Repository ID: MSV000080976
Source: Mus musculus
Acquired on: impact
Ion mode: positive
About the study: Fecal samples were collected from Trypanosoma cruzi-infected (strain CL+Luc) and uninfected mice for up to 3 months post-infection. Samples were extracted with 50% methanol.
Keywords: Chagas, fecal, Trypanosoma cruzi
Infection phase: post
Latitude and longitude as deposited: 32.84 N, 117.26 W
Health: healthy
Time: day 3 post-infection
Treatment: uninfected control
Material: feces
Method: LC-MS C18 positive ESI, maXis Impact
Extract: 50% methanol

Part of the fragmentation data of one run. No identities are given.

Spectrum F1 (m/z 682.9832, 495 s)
peak_mz = np.array([99.086, 103.044, 115.080, 117.095, 147.069, 157.107, 157.127, 175.137, 233.179, 313.203, 361.188, 419.229, 447.298, 535.309])
ab = np.array([28.7, 47.8, 26.5, 100.0, 30.8, 35.4, 32.9, 76.2, 46.7, 28.7, 28.3, 42.2, 29.0, 33.7])

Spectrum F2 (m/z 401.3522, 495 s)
peak_mz = np.array([97.070, 109.070, 110.073, 121.106, 123.085, 133.107, 135.121, 161.137, 177.132, 271.209, 299.240, 365.322, 383.334, 384.336])
ab = np.array([70.6, 100.0, 10.2, 9.0, 19.0, 9.0, 10.4, 9.1, 12.1, 9.3, 18.7, 10.8, 36.0, 10.5])

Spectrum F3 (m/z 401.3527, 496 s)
peak_mz = np.array([95.091, 97.070, 109.069, 109.106, 110.073, 121.106, 123.085, 135.121, 147.121, 177.131, 299.240, 365.323, 383.333, 384.336])
ab = np.array([9.2, 59.3, 100.0, 8.9, 8.6, 9.1, 18.2, 8.7, 10.5, 8.6, 13.2, 8.0, 24.6, 9.0])

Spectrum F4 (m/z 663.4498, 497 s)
peak_mz = np.array([103.045, 115.079, 117.096, 157.127, 175.136, 233.178, 371.244, 375.200, 433.242, 447.296, 491.289, 549.326, 607.367, 661.465])
ab = np.array([40.2, 27.8, 100.0, 36.5, 78.0, 38.2, 30.0, 53.0, 32.8, 35.0, 49.6, 44.7, 46.5, 30.3])

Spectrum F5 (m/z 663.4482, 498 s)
peak_mz = np.array([87.049, 99.084, 117.096, 157.109, 157.129, 175.137, 186.128, 233.178, 389.254, 433.244, 447.300, 491.280, 549.324, 607.366])
ab = np.array([30.7, 31.3, 100.0, 27.6, 25.0, 59.0, 28.2, 29.9, 38.7, 50.4, 39.8, 29.4, 48.2, 28.8])

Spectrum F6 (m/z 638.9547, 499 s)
peak_mz = np.array([117.060, 117.096, 157.106, 157.126, 175.137, 233.181, 371.249, 389.215, 487.328, 505.303, 563.341, 612.409, 612.913, 621.382])
ab = np.array([43.9, 100.0, 28.3, 32.6, 82.3, 23.0, 15.9, 23.7, 16.9, 18.9, 21.3, 29.8, 21.7, 19.9])

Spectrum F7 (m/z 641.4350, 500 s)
peak_mz = np.array([117.058, 117.096, 157.106, 175.135, 233.181, 313.200, 389.219, 389.257, 447.260, 505.305, 563.344, 612.417, 612.921, 621.382])
ab = np.array([28.4, 100.0, 47.9, 55.4, 36.6, 54.5, 45.0, 50.4, 45.0, 43.4, 35.4, 43.8, 41.5, 38.0])

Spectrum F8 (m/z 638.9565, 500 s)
peak_mz = np.array([108.091, 115.082, 117.060, 117.094, 133.089, 175.137, 233.178, 389.215, 447.259, 447.294, 563.341, 612.418, 621.381, 635.419])
ab = np.array([31.0, 31.0, 26.2, 100.0, 29.0, 72.6, 49.9, 25.8, 35.6, 33.7, 49.3, 33.0, 30.6, 27.2])

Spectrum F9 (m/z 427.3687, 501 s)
peak_mz = np.array([69.076, 83.091, 137.100, 149.101, 159.121, 163.117, 165.095, 166.096, 177.096, 191.110, 203.111, 205.125, 206.128, 219.138])
ab = np.array([8.2, 5.0, 6.3, 17.0, 9.1, 12.5, 100.0, 10.3, 8.7, 15.2, 8.6, 17.3, 5.2, 8.0])

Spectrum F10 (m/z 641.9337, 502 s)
peak_mz = np.array([99.084, 117.059, 117.096, 175.137, 233.178, 313.203, 389.215, 389.257, 447.260, 505.295, 563.340, 612.415, 612.915, 621.381])
ab = np.array([37.1, 45.5, 100.0, 86.0, 46.9, 35.1, 47.8, 41.0, 50.7, 66.5, 60.7, 50.4, 53.6, 47.3])

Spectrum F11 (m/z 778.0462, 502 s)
peak_mz = np.array([87.049, 99.086, 115.080, 117.096, 133.090, 157.106, 157.126, 175.136, 186.129, 233.177, 389.252, 725.432, 774.516, 775.016])
ab = np.array([26.0, 23.6, 24.6, 100.0, 18.2, 24.4, 34.4, 82.1, 28.9, 46.6, 26.1, 25.2, 72.2, 32.1])

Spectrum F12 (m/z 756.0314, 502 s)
peak_mz = np.array([87.049, 99.085, 103.044, 108.091, 117.096, 157.108, 157.126, 175.136, 186.129, 233.178, 235.122, 389.252, 507.281, 681.398])
ab = np.array([16.4, 21.3, 23.0, 20.6, 100.0, 16.6, 21.1, 70.6, 30.5, 29.1, 16.8, 26.8, 19.0, 21.6])

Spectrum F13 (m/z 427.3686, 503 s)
peak_mz = np.array([137.100, 149.101, 163.116, 165.095, 166.099, 177.095, 191.110, 203.111, 205.125, 219.142])
ab = np.array([6.0, 9.7, 8.0, 100.0, 10.3, 12.4, 10.7, 5.5, 13.0, 5.0])

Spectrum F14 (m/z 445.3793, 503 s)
peak_mz = np.array([97.105, 149.101, 163.117, 165.095, 166.099, 177.096, 191.109, 203.108, 205.125, 206.130, 217.122, 219.142, 231.142, 427.358])
ab = np.array([5.5, 10.4, 8.6, 100.0, 12.9, 17.7, 12.6, 8.9, 23.4, 5.3, 6.5, 5.6, 9.3, 8.9])

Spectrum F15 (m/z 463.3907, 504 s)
peak_mz = np.array([149.101, 163.115, 165.096, 166.098, 175.115, 177.095, 191.110, 203.110, 205.125, 206.128, 219.141, 231.141, 427.361, 428.363])
ab = np.array([14.4, 10.2, 100.0, 13.6, 5.2, 14.5, 14.9, 8.0, 21.7, 4.7, 7.0, 8.9, 20.0, 7.8])

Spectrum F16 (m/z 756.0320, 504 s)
peak_mz = np.array([99.085, 103.043, 115.080, 117.095, 157.125, 175.137, 186.129, 233.179, 313.205, 389.255, 447.296, 681.401, 739.454, 752.508])
ab = np.array([32.1, 26.9, 30.7, 100.0, 32.3, 81.2, 26.0, 45.8, 24.7, 31.3, 25.0, 24.7, 26.1, 56.1])

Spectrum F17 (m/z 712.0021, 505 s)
peak_mz = np.array([103.044, 115.080, 117.096, 147.070, 157.128, 175.137, 186.129, 233.178, 389.252, 419.224, 535.307, 593.352, 651.389, 709.436])
ab = np.array([48.0, 27.6, 100.0, 23.3, 32.4, 94.2, 24.5, 46.8, 31.8, 32.3, 26.5, 27.1, 33.4, 31.0])

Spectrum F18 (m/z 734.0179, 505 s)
peak_mz = np.array([103.045, 115.080, 117.095, 157.108, 157.127, 175.137, 233.179, 347.171, 389.251, 521.296, 579.340, 637.381, 695.423, 730.493])
ab = np.array([17.9, 19.8, 100.0, 20.4, 26.0, 74.7, 43.6, 21.4, 17.2, 20.4, 20.2, 20.3, 30.1, 27.5])

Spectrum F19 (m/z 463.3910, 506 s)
peak_mz = np.array([149.099, 163.117, 165.095, 166.099, 177.094, 178.097, 191.110, 203.111, 205.126, 206.130, 217.127, 245.159, 427.362, 428.364])
ab = np.array([10.1, 7.0, 100.0, 10.9, 6.8, 6.4, 12.9, 8.4, 20.7, 7.2, 9.4, 6.0, 21.7, 7.9])

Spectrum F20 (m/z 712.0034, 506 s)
peak_mz = np.array([99.085, 103.042, 115.080, 117.096, 157.108, 157.127, 175.137, 233.179, 389.253, 447.294, 477.270, 535.309, 593.345, 651.396])
ab = np.array([27.9, 26.1, 34.6, 100.0, 21.6, 35.0, 87.4, 51.3, 34.4, 21.3, 27.6, 30.3, 39.6, 22.5])

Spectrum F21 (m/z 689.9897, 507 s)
peak_mz = np.array([99.084, 103.044, 108.090, 117.095, 157.127, 175.136, 186.128, 233.180, 313.201, 375.201, 389.254, 549.323, 607.364, 665.411])
ab = np.array([43.0, 40.4, 27.4, 87.6, 43.8, 100.0, 30.3, 50.0, 34.6, 27.7, 36.8, 34.0, 35.7, 32.7])

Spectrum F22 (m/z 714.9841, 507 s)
peak_mz = np.array([117.096, 157.107, 175.137, 186.130, 233.177, 313.202, 361.183, 389.250, 447.296, 477.267, 505.335, 535.312, 651.393, 709.435])
ab = np.array([100.0, 29.6, 45.8, 28.5, 30.3, 26.8, 29.4, 24.9, 39.5, 33.1, 33.5, 26.7, 37.6, 27.0])

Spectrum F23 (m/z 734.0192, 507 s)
peak_mz = np.array([87.049, 103.044, 108.091, 115.077, 117.096, 157.128, 175.137, 233.181, 306.285, 505.332, 521.296, 729.987, 730.494, 730.999])
ab = np.array([19.1, 15.7, 16.0, 24.3, 75.7, 22.9, 94.6, 26.5, 32.9, 16.2, 16.9, 47.7, 100.0, 60.9])

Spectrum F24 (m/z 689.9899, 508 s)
peak_mz = np.array([87.050, 99.086, 103.043, 115.079, 117.095, 157.127, 175.137, 233.179, 389.253, 433.244, 491.288, 549.329, 607.369, 665.407])
ab = np.array([28.7, 49.0, 38.4, 29.9, 100.0, 42.8, 93.3, 45.0, 41.7, 42.8, 34.4, 43.8, 31.2, 31.5])

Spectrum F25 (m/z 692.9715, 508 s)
peak_mz = np.array([99.084, 103.044, 115.080, 117.096, 157.127, 175.137, 186.126, 233.177, 317.161, 389.256, 433.243, 447.295, 549.327, 665.405])
ab = np.array([40.1, 42.6, 29.7, 100.0, 49.1, 98.0, 31.2, 45.5, 29.3, 45.7, 47.4, 29.1, 30.8, 51.0])

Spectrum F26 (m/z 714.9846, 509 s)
peak_mz = np.array([99.086, 108.089, 115.080, 117.095, 133.091, 157.127, 172.095, 175.137, 233.177, 306.283, 389.252, 505.338, 651.394, 713.464])
ab = np.array([24.0, 18.4, 30.9, 100.0, 26.4, 20.9, 18.5, 71.5, 57.6, 20.5, 33.9, 30.2, 21.3, 30.3])

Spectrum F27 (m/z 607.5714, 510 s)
peak_mz = np.array([109.106, 135.121, 149.136, 163.153, 189.167, 203.183, 205.198, 217.199, 243.213, 257.230, 259.246, 285.261, 369.354, 370.357])
ab = np.array([10.1, 9.9, 13.3, 11.2, 14.5, 10.9, 9.9, 8.6, 8.7, 12.5, 8.3, 10.3, 100.0, 22.7])

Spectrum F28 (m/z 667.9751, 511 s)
peak_mz = np.array([117.059, 117.095, 157.106, 175.137, 186.127, 233.176, 313.202, 389.244, 447.282, 505.302, 563.339, 621.382, 665.095, 665.456])
ab = np.array([39.2, 87.9, 32.4, 100.0, 38.4, 58.3, 34.4, 35.8, 36.2, 38.5, 42.2, 34.5, 26.4, 27.5])

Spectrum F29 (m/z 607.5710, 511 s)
peak_mz = np.array([121.107, 123.121, 135.121, 149.136, 189.168, 203.183, 205.199, 215.181, 217.197, 243.214, 257.229, 285.260, 369.354, 370.357])
ab = np.array([8.5, 9.2, 9.9, 10.3, 9.9, 13.4, 9.4, 9.0, 9.7, 10.1, 8.5, 10.7, 100.0, 21.2])

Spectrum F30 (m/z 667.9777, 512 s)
peak_mz = np.array([115.078, 117.058, 117.096, 157.110, 157.126, 175.137, 233.178, 447.258, 447.291, 505.299, 621.383, 664.765, 665.099, 665.436])
ab = np.array([32.3, 29.1, 100.0, 25.8, 37.9, 57.7, 35.4, 21.7, 24.0, 26.7, 26.9, 37.7, 47.1, 36.3])

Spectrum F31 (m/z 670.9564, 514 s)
peak_mz = np.array([117.060, 117.094, 157.107, 175.101, 175.135, 233.178, 331.209, 389.213, 389.250, 447.263, 505.303, 563.338, 621.382, 669.425])
ab = np.array([33.0, 100.0, 48.9, 30.0, 75.4, 30.2, 32.5, 48.7, 47.0, 57.2, 76.9, 59.3, 34.7, 31.1])

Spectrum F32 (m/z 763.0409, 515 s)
peak_mz = np.array([99.086, 103.044, 115.081, 117.096, 157.107, 157.126, 175.137, 233.178, 405.215, 447.295, 505.336, 637.380, 695.421, 753.462])
ab = np.array([18.9, 30.2, 30.2, 100.0, 20.4, 33.9, 77.4, 32.8, 17.5, 17.1, 23.7, 21.8, 20.3, 23.9])

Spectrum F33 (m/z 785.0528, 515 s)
peak_mz = np.array([99.086, 103.044, 108.091, 115.080, 117.096, 157.128, 175.137, 233.176, 389.255, 449.238, 681.401, 781.029, 781.526, 782.026])
ab = np.array([28.3, 39.2, 21.5, 24.6, 100.0, 35.8, 91.2, 40.2, 28.3, 21.3, 30.1, 24.8, 64.6, 42.4])

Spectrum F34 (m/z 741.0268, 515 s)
peak_mz = np.array([87.050, 99.085, 103.045, 108.090, 115.080, 117.096, 157.113, 157.123, 175.138, 186.127, 233.177, 389.253, 419.229, 709.435])
ab = np.array([26.8, 36.3, 33.9, 41.8, 28.7, 100.0, 23.8, 28.5, 83.8, 32.1, 55.8, 30.9, 29.3, 27.1])

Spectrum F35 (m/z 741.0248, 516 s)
peak_mz = np.array([87.049, 99.086, 103.045, 108.090, 115.080, 117.096, 157.127, 175.137, 186.129, 233.178, 389.254, 447.297, 477.270, 651.396])
ab = np.array([19.3, 27.8, 26.0, 22.1, 23.9, 100.0, 23.2, 80.0, 18.8, 34.2, 21.9, 20.9, 19.3, 18.5])

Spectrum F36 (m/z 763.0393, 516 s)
peak_mz = np.array([87.050, 99.087, 103.042, 115.080, 117.095, 157.110, 157.124, 175.136, 233.179, 389.252, 447.296, 579.335, 753.464, 759.513])
ab = np.array([29.7, 34.2, 30.2, 27.6, 100.0, 29.1, 35.9, 59.8, 28.8, 29.0, 24.8, 27.0, 31.8, 33.3])

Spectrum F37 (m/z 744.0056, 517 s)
peak_mz = np.array([103.044, 117.096, 157.125, 175.137, 186.128, 233.178, 389.254, 419.226, 447.292, 477.268, 535.307, 593.354, 651.392, 709.438])
ab = np.array([36.5, 100.0, 30.5, 66.8, 41.2, 33.0, 47.3, 28.9, 39.7, 31.0, 35.2, 41.2, 41.8, 37.2])

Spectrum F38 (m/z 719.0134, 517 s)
peak_mz = np.array([99.086, 103.044, 108.090, 115.081, 117.095, 157.109, 157.126, 175.137, 186.127, 233.178, 375.204, 389.250, 447.296, 549.326])
ab = np.array([29.8, 26.1, 21.1, 28.0, 100.0, 21.2, 33.5, 79.1, 22.7, 37.7, 21.5, 26.1, 21.9, 22.2])

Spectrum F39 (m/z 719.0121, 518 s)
peak_mz = np.array([99.086, 103.044, 115.080, 117.096, 157.109, 157.127, 175.136, 233.178, 389.250, 433.243, 447.293, 491.285, 607.365, 665.410])
ab = np.array([34.2, 58.5, 36.5, 92.3, 29.9, 48.1, 100.0, 33.9, 34.7, 37.1, 33.3, 34.9, 29.9, 26.3])

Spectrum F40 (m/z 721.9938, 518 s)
peak_mz = np.array([99.085, 103.043, 117.096, 157.108, 157.124, 175.137, 186.128, 233.178, 389.256, 433.242, 505.332, 549.330, 607.369, 665.407])
ab = np.array([33.1, 35.5, 87.0, 42.8, 35.8, 100.0, 36.3, 50.6, 42.3, 62.9, 33.5, 45.1, 44.4, 59.6])

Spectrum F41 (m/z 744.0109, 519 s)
peak_mz = np.array([115.080, 117.095, 157.128, 175.136, 186.128, 233.179, 389.250, 419.230, 447.296, 477.268, 593.354, 651.394, 709.431, 742.479])
ab = np.array([40.6, 100.0, 53.3, 70.6, 37.7, 42.7, 54.5, 31.8, 42.5, 41.6, 35.5, 35.3, 44.2, 35.8])

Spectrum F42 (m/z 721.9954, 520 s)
peak_mz = np.array([115.080, 117.096, 157.107, 157.126, 175.137, 186.129, 233.177, 375.201, 389.254, 447.296, 491.287, 549.328, 607.366, 665.412])
ab = np.array([33.5, 100.0, 34.3, 29.5, 60.5, 35.3, 40.6, 26.0, 41.6, 42.3, 30.4, 37.4, 25.8, 37.0])

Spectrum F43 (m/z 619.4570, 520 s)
peak_mz = np.array([87.050, 89.064, 115.080, 117.095, 133.089, 175.137, 233.176, 389.253, 447.293, 481.261, 505.335, 540.007, 563.377, 597.343])
ab = np.array([40.3, 35.6, 43.5, 100.0, 58.8, 85.5, 55.6, 64.0, 47.6, 35.7, 50.5, 43.0, 50.5, 52.4])

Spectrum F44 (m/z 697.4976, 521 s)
peak_mz = np.array([87.050, 99.085, 108.092, 115.080, 117.059, 117.095, 157.127, 175.137, 233.177, 389.216, 389.252, 447.294, 505.302, 621.383])
ab = np.array([22.4, 32.9, 27.4, 28.6, 31.2, 100.0, 33.6, 76.8, 35.8, 32.3, 22.6, 27.1, 28.1, 29.3])

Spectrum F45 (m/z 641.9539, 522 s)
peak_mz = np.array([99.085, 115.080, 117.096, 157.127, 175.137, 186.128, 233.177, 313.202, 331.211, 389.253, 447.295, 505.334, 563.373, 640.424])
ab = np.array([33.3, 38.9, 100.0, 37.8, 74.1, 46.8, 49.1, 40.6, 38.6, 47.6, 71.5, 64.2, 35.7, 59.7])

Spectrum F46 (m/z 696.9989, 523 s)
peak_mz = np.array([99.085, 115.079, 117.059, 117.096, 157.109, 175.136, 233.179, 389.218, 389.257, 447.258, 447.294, 563.354, 670.460, 679.427])
ab = np.array([24.0, 39.3, 28.5, 100.0, 24.4, 68.9, 36.4, 23.1, 26.2, 31.8, 31.8, 26.8, 24.9, 28.3])

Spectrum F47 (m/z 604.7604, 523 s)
peak_mz = np.array([87.050, 117.095, 133.091, 175.136, 177.116, 255.162, 331.208, 389.253, 437.232, 447.294, 491.307, 495.288, 505.335, 553.324])
ab = np.array([33.6, 100.0, 52.3, 54.5, 35.9, 28.4, 37.7, 83.3, 47.4, 47.7, 30.2, 26.8, 58.9, 30.0])

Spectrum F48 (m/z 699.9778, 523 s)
peak_mz = np.array([117.059, 117.095, 157.109, 175.137, 233.178, 313.202, 389.220, 389.250, 447.261, 447.293, 505.304, 505.333, 563.346, 679.427])
ab = np.array([27.5, 100.0, 26.4, 53.6, 35.8, 28.4, 32.1, 43.1, 35.6, 34.2, 37.2, 33.6, 34.7, 29.4])

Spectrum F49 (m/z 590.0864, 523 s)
peak_mz = np.array([115.079, 117.096, 133.091, 175.138, 177.118, 233.178, 313.206, 331.214, 389.253, 393.211, 447.295, 505.334, 563.376, 567.333])
ab = np.array([34.3, 100.0, 49.9, 67.9, 36.5, 33.7, 38.6, 43.4, 60.2, 77.1, 60.1, 62.1, 35.6, 29.8])

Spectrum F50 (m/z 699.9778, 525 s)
peak_mz = np.array([115.082, 117.096, 157.108, 175.135, 233.178, 331.211, 389.221, 389.257, 447.262, 447.292, 505.302, 505.331, 563.340, 698.452])
ab = np.array([31.4, 100.0, 31.1, 72.4, 54.8, 42.9, 38.1, 63.5, 36.3, 43.9, 38.0, 40.7, 30.7, 45.6])

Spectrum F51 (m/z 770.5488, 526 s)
peak_mz = np.array([99.086, 103.044, 115.078, 117.095, 157.126, 175.137, 186.128, 233.179, 389.255, 447.295, 477.267, 651.397, 709.440, 767.478])
ab = np.array([34.2, 29.1, 32.5, 100.0, 47.3, 95.8, 36.1, 60.9, 39.2, 33.9, 37.1, 32.1, 35.5, 38.0])

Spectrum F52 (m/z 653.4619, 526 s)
peak_mz = np.array([87.049, 99.086, 108.090, 117.095, 133.090, 157.127, 175.137, 177.115, 233.178, 389.253, 393.215, 447.290, 477.303, 505.333])
ab = np.array([31.8, 39.0, 31.7, 100.0, 84.1, 49.8, 65.2, 52.3, 40.3, 39.0, 27.3, 32.6, 31.5, 38.2])

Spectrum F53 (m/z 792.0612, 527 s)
peak_mz = np.array([87.050, 99.087, 108.091, 117.095, 157.126, 175.136, 233.178, 389.255, 447.291, 463.252, 753.454, 788.030, 788.537, 789.032])
ab = np.array([31.6, 47.5, 30.5, 96.7, 55.2, 100.0, 65.6, 42.7, 27.8, 25.0, 28.2, 36.1, 60.3, 37.3])

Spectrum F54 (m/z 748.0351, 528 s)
peak_mz = np.array([87.050, 99.085, 103.044, 115.079, 117.096, 157.127, 175.137, 233.178, 389.251, 447.294, 491.285, 549.326, 607.366, 745.513])
ab = np.array([29.6, 38.8, 42.4, 29.7, 100.0, 35.8, 68.1, 44.1, 41.3, 33.0, 27.4, 29.9, 28.0, 29.1])

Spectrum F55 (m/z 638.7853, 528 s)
peak_mz = np.array([87.050, 89.065, 115.080, 117.096, 133.090, 144.082, 157.127, 175.137, 177.117, 233.178, 389.252, 447.292, 563.378, 597.350])
ab = np.array([25.3, 32.0, 48.8, 100.0, 59.0, 25.8, 36.1, 57.9, 36.8, 27.3, 34.4, 34.4, 28.8, 25.0])

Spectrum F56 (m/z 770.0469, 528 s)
peak_mz = np.array([99.085, 115.080, 117.096, 157.110, 157.126, 175.137, 186.130, 233.178, 447.294, 477.269, 709.436, 766.527, 767.023, 767.479])
ab = np.array([52.9, 43.0, 100.0, 29.0, 46.2, 86.7, 30.1, 46.6, 32.7, 31.1, 35.4, 80.3, 50.0, 34.7])

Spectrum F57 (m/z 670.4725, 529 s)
peak_mz = np.array([117.095, 157.127, 175.137, 186.127, 233.178, 313.202, 331.211, 389.253, 390.254, 447.296, 505.336, 506.342, 563.378, 621.417])
ab = np.array([100.0, 32.8, 63.6, 26.1, 26.8, 24.9, 35.7, 79.7, 20.8, 78.4, 72.3, 21.7, 50.6, 38.4])

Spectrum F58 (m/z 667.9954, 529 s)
peak_mz = np.array([99.085, 115.080, 117.096, 175.136, 186.129, 233.179, 331.212, 389.253, 447.294, 505.335, 563.378, 621.418, 664.426, 664.763])
ab = np.array([23.7, 24.5, 100.0, 62.4, 29.3, 40.6, 20.3, 51.8, 66.5, 54.6, 48.8, 35.7, 19.0, 19.0])

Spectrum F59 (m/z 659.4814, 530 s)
peak_mz = np.array([99.086, 115.079, 117.095, 133.089, 157.126, 175.137, 186.128, 233.179, 389.253, 447.294, 505.338, 563.376, 564.383, 621.414])
ab = np.array([31.3, 35.6, 100.0, 30.7, 42.0, 80.6, 26.2, 29.2, 74.0, 72.0, 59.5, 45.5, 24.7, 36.8])

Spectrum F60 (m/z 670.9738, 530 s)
peak_mz = np.array([117.096, 157.127, 175.137, 233.178, 313.201, 331.213, 371.243, 389.252, 447.295, 448.296, 505.336, 563.375, 621.417, 669.440])
ab = np.array([95.6, 31.4, 65.5, 34.3, 29.9, 44.8, 27.2, 78.4, 100.0, 29.1, 81.7, 58.1, 56.4, 68.6])
